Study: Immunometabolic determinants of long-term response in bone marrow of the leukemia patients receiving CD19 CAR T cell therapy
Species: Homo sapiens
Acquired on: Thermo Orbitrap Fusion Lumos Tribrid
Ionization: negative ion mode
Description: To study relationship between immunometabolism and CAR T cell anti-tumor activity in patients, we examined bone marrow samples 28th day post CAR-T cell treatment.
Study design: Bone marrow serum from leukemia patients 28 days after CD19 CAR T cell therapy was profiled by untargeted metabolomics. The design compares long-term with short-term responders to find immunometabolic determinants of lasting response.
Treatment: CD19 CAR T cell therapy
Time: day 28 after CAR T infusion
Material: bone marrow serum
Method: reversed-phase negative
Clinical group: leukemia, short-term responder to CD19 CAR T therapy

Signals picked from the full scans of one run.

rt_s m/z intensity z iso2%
91 223.9359 1.7e5 - -
92 160.8422 1.3e6 - -
92 125.8732 1.2e6 - -
92 162.8393 1.2e6 - -
92 258.9495 1.0e6 1 38
92 159.8602 1.0e6 - -
92 147.0299 8.7e5 - -
92 127.8703 8.7e5 - -
92 259.8162 5.6e5 - -
92 392.9454 5.0e5 - -
92 178.9205 4.2e5 - -
92 318.9608 3.8e5 - -
92 217.8834 3.4e5 - -
92 223.9182 3.3e5 - -
92 402.9743 3.1e5 1 -
92 169.8994 2.5e5 - -
92 166.9969 2.4e5 - -
92 447.0008 2.2e5 - -
92 394.9417 2.1e5 - -
92 151.0071 5.2e5 - -
92 233.9469 4.7e5 - -
92 215.0328 3.1e5 - -
92 171.9469 2.9e5 - -
92 218.9824 1.9e5 - -
92 211.8940 1.7e5 - -
93 196.9570 1.2e6 - -
93 114.0273 7.2e5 - -
93 270.9583 3.9e5 - -
93 441.0074 3.7e5 - -
93 186.9285 3.7e5 - -
93 122.8942 3.6e5 - -
93 244.9583 2.0e5 - -
93 168.9622 1.7e5 - -
94 274.9854 8.1e5 - -
94 359.9701 7.1e5 1 -
94 307.0587 7.0e5 - -
94 337.9882 3.9e5 - -
94 324.9684 3.8e5 - -
94 112.0150 3.7e5 - -
94 385.0553 3.2e5 - -
94 329.0406 2.5e5 - -
94 396.9809 2.4e5 - -
94 276.9824 2.1e5 - -
94 327.9975 1.8e5 - -
94 326.9981 1.7e5 - -
94 253.0036 9.7e5 1 30
94 188.0025 6.9e5 - -
94 285.9301 5.2e5 - -
94 316.9522 3.8e5 - -
95 572.2800 1.1e6 1 -
95 465.9907 9.9e5 1 -
95 195.0554 4.9e5 - -
95 349.9886 3.9e5 - -
95 185.0570 3.7e5 - -
95 195.0584 2.0e5 - -
95 631.1135 2.0e5 - -
95 435.0612 1.2e6 1 -
95 134.8947 9.6e5 - -
95 319.9100 5.6e5 - -
95 217.0268 5.6e5 - -
95 457.0432 4.1e5 1 -
95 177.0344 4.1e5 - -
95 487.9725 3.8e5 1 -
95 321.9070 3.7e5 - -
95 263.0322 3.2e5 - -
95 203.9665 2.7e5 - -
95 304.9735 2.5e5 - -
95 357.8836 2.0e5 - -
95 412.0731 2.0e5 - -
95 355.8867 2.0e5 - -
95 315.8848 1.9e5 - -
95 132.0382 1.9e5 - -
96 456.9961 1.0e6 1 8
96 431.0361 8.7e5 1 -
96 188.9802 5.8e5 - -
96 285.0142 4.4e5 - -
96 314.9943 3.2e5 - -
96 176.0281 2.6e5 - -
96 483.9475 2.6e5 1 -
96 453.0182 2.5e5 - -
96 361.9494 2.2e5 - -
96 249.9720 2.1e5 - -
96 281.9049 2.1e5 - -
96 487.9254 1.7e5 - -
96 256.9721 1.2e6 1 8
96 461.9657 7.4e5 1 -
96 330.9726 7.3e5 1 6
96 452.9709 6.9e5 1 -
96 112.0151 5.2e5 - -
96 173.0092 4.1e5 - -
96 294.9700 3.2e5 - -
96 248.9784 2.9e5 - -
96 184.9549 2.5e5 - -
96 305.0183 2.5e5 - -
96 151.0551 2.4e5 - -
96 320.9439 2.1e5 - -
96 627.0886 2.0e5 1 -
96 280.9891 1.9e5 - -
96 239.9433 1.9e5 - -
96 448.9455 1.8e5 - -
97 124.9915 1.3e6 - -
97 289.9369 8.9e5 - -
97 405.0290 6.4e5 1 -
97 279.9079 5.8e5 - -
97 252.9471 4.9e5 - -
97 435.9586 3.3e5 - -
97 136.8918 2.9e5 - -
97 426.9638 2.6e5 - -
97 324.9595 2.5e5 - -
97 213.0017 2.2e5 - -
98 427.0110 1.9e5 - -
98 151.0709 5.9e5 - -
99 129.0193 4.1e5 - -
99 288.8770 3.6e5 - -
99 290.8740 3.6e5 - -
99 420.0830 3.5e5 - -
99 130.0510 2.9e5 - -
99 466.0411 2.6e5 - -
99 182.9970 2.1e5 - -
99 451.0125 1.9e5 - -
99 332.0256 1.8e5 - -
99 350.9946 1.7e5 - -
99 372.1049 1.2e6 - -
99 331.0913 1.1e6 - -
99 281.0359 1.1e6 - -
99 238.0253 9.7e5 - -
99 185.9940 9.1e5 - -
99 289.0679 8.9e5 - -
99 357.0552 8.5e5 - -
99 279.0597 8.2e5 - -
99 371.0364 7.8e5 - -
99 196.0227 7.4e5 - -
99 425.0055 7.3e5 1 -
99 346.0695 6.4e5 - -
99 469.0733 5.3e5 - -
99 235.9681 4.8e5 - -
99 188.0025 4.4e5 - -
99 240.0224 3.2e5 - -
99 342.0442 3.0e5 - -
99 202.0486 2.8e5 - -
99 187.9911 2.8e5 - -
99 227.9606 2.8e5 - -
99 398.9810 2.5e5 - -
99 397.9973 2.4e5 - -
99 355.9868 2.3e5 - -
99 323.9763 2.3e5 - -
99 368.0516 2.2e5 - -
99 376.9990 2.0e5 - -
99 240.0491 1.9e5 - -
99 272.9576 1.9e5 - -
99 549.0783 1.9e5 - -
99 306.0107 1.8e5 - -
99 324.9893 1.7e5 - -
100 280.0687 5.3e5 - -
100 354.0821 4.3e5 - -
101 302.0509 1.1e6 - -
101 440.0330 2.4e5 - -
101 369.0602 1.0e6 - -
101 250.9515 9.3e5 - -
101 219.0136 8.7e5 - -
101 341.9541 7.1e5 - -
101 294.9357 5.1e5 - -
101 365.0350 5.0e5 - -
101 287.0010 4.5e5 - -
101 270.9755 4.0e5 - -
101 326.9467 3.9e5 - -
101 187.0029 3.4e5 - -
101 399.9898 3.3e5 - -
101 278.9650 3.0e5 - -
101 290.9441 2.8e5 - -
101 313.9593 2.7e5 - -
101 276.8987 2.5e5 - -
101 280.9840 2.5e5 - -
101 276.9695 2.4e5 - -
101 263.0398 2.2e5 - -
101 296.9326 2.0e5 - -
101 331.9254 1.9e5 - -
101 363.9362 1.9e5 - -
101 372.9517 1.9e5 - -
101 316.9178 1.8e5 - -
101 296.9564 1.8e5 - -
101 303.9682 1.8e5 - -
102 160.0616 3.4e5 - -
102 382.9401 2.9e5 - -
102 351.8435 2.4e5 - -
102 478.9224 1.9e5 - -
102 402.8988 1.9e5 - -
102 384.9355 1.9e5 - -
102 309.9012 1.8e5 - -
102 334.9113 1.7e5 - -
103 266.9237 3.3e5 - -
103 188.0565 2.7e5 - -
103 115.0034 2.0e5 - -
103 227.8945 1.8e5 - -
103 273.8272 1.0e6 - -
103 275.8241 1.0e6 - -
103 207.8368 8.0e5 - -
103 205.8397 7.7e5 - -
103 188.9077 7.5e5 - -
103 170.9416 6.9e5 - -
